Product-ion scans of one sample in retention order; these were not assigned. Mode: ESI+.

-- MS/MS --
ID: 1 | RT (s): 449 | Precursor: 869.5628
mz|Relative
869.559|999
784.581|743
725.507|135
601.516|54

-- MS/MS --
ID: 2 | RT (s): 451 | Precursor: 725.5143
mz|Relative
725.509|999
601.518|191
146.981|58
579.529|44
335.122|21
413.273|15
665.461|12
413.254|10
665.328|8

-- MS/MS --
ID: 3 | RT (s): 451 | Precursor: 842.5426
mz|Relative
842.540|999
784.581|608
725.507|132
601.515|74
579.531|29

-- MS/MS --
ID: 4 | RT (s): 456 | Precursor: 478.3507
mz|Relative
88.112|999
88.075|627
478.354|481
149.020|164
391.284|113

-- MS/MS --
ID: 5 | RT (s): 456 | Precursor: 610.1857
mz|Relative
610.183|999
355.068|381
281.051|203
415.034|173
221.082|147
575.512|91
266.995|76
400.980|76
339.282|70
147.066|69
268.982|62
299.060|49
295.100|49
285.010|48
239.095|44
371.105|36
283.275|32
497.270|21

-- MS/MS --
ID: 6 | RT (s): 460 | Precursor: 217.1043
mz|Relative
217.103|999
98.975|219
157.016|105
159.029|35
144.974|34
173.076|30
201.137|30
158.941|26
155.065|26
129.068|24
155.084|17
175.027|15

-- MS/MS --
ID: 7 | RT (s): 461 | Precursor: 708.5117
mz|Relative
708.511|999
663.453|565
607.391|279
551.327|278
495.265|213
439.203|52

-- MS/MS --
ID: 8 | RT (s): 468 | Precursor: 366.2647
mz|Relative
88.113|999
88.077|241
366.264|42

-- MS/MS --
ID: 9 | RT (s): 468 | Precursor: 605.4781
mz|Relative
605.474|999
437.355|30
439.379|15
405.301|14
383.319|7

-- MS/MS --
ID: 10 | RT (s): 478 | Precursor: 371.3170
mz|Relative
355.069|999
371.316|801
129.054|608
266.999|605
241.180|244
111.043|225
259.190|210
73.047|157
147.064|155
281.051|152
285.011|148
101.060|145
268.981|109
250.964|84
268.260|83
251.060|68
57.071|48
71.087|45
356.235|40
158.097|40
355.103|40

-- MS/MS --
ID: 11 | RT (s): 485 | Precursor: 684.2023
mz|Relative
684.202|999
429.088|300
341.017|176
355.069|140
221.083|52
359.027|42
281.050|31
400.984|24
207.031|22
266.998|22
295.102|14
147.065|14

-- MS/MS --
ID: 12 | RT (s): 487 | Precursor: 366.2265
mz|Relative
88.113|999
88.076|213
366.226|46

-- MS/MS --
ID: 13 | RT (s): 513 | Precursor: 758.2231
mz|Relative
758.220|999
281.050|169
503.106|145
429.087|102
341.017|79
355.069|65
415.035|65
299.061|43
221.083|39
359.027|19
147.065|16
326.965|14
207.031|12
295.102|11
266.997|9
149.044|9
225.041|7

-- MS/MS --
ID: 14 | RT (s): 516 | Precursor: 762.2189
mz|Relative
762.218|999
184.072|463
283.048|56
507.102|52
505.104|50
281.049|39
431.086|36
282.050|28
343.013|27
506.104|25
432.086|24
417.034|23
433.084|21
357.067|20
284.049|20

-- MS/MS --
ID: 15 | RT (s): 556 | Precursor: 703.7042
mz|Relative
703.695|999
344.259|109
343.257|109
643.643|56
360.359|38
362.358|22
423.334|22
686.503|18
361.352|13
422.332|11
640.619|9

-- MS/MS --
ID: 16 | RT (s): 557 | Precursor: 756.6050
mz|Relative
756.606|999
696.586|382
337.241|190
355.252|73
397.293|24

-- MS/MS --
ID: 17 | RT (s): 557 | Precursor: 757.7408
mz|Relative
697.587|999
757.744|538
337.241|354
338.244|212
100.112|205
355.252|155
356.253|83
696.582|77
715.599|56
416.306|53
398.296|47
397.289|41

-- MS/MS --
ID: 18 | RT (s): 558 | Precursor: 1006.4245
mz|Relative
1006.429|999
677.610|897
678.116|535
946.558|230
946.493|203
946.436|161
680.619|136
946.622|96
337.250|77
946.681|64

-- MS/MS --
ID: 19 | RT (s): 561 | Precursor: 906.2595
mz|Relative
906.259|999
429.088|208
355.069|141
341.017|47
281.050|37
221.084|35
503.106|22
295.102|14
359.027|13
889.233|13
415.037|12
577.123|10
299.060|9

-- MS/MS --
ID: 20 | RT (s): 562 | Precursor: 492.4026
mz|Relative
102.127|999
492.401|766
363.171|580
475.297|543
419.236|351
307.109|143
436.236|136
100.114|84
251.046|81
369.009|78
101.116|74
356.854|62
431.999|51
411.080|50
307.129|43

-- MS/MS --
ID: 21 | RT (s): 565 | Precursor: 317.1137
mz|Relative
256.964|999
317.114|622
274.975|272
292.988|198
98.976|151
136.941|96
256.897|64
299.162|55
128.951|48
197.085|45
196.917|45
196.948|45

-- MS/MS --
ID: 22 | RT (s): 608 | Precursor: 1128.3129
mz|Relative
1128.315|999
429.087|109
355.068|103
503.107|37
281.049|32
1111.282|31
221.082|23
341.018|20
295.100|16
577.127|15
299.058|11
369.120|11
415.033|10
239.092|9
651.142|7
207.028|6
1068.724|5

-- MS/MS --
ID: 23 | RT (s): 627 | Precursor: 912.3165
mz|Relative
912.313|999
608.857|271
609.864|261
610.870|187
607.851|187
611.876|118
612.883|65
613.888|27
606.845|20

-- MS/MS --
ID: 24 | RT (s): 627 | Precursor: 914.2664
mz|Relative
610.871|999
609.865|875
611.877|755
612.883|402
613.889|170
608.858|83

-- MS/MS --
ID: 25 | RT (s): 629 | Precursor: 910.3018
mz|Relative
910.306|999
606.848|175
607.854|164
609.867|134
608.862|121
605.842|110
610.874|102
611.878|59
612.887|52
817.513|21
761.499|16
791.560|15
604.849|11
831.534|10
850.435|9

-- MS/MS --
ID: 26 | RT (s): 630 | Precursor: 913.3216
mz|Relative
913.321|999
609.865|255
610.872|232
608.860|224
611.877|137
612.884|86
613.890|32
607.854|19

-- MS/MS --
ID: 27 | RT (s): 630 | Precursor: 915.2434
mz|Relative
611.879|999
610.872|920
612.885|590
613.890|202
609.866|97

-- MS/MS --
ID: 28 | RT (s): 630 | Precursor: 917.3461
mz|Relative
917.347|999
612.886|679
613.892|396
611.879|52
614.895|31

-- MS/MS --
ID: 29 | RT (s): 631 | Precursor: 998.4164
mz|Relative
998.419|999
938.522|61
100.113|52
613.890|41
612.875|33
980.907|31
946.820|31
938.344|30
612.909|25
938.312|20
916.255|10
100.126|10

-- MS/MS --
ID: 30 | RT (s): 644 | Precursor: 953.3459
mz|Relative
953.349|999
846.549|92
864.554|68
622.303|45
869.747|39
895.776|38
876.592|33
894.595|28
893.635|25
640.323|24
594.277|21
935.586|13
893.593|13
888.636|13
863.552|12
845.539|12
647.947|11
639.288|11
906.621|10
893.744|9
864.608|9
792.549|9

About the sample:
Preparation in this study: Serum lipid extraction.
Run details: method: LC-QTOF positive mode; run type: standard; material: lipid standards
Title: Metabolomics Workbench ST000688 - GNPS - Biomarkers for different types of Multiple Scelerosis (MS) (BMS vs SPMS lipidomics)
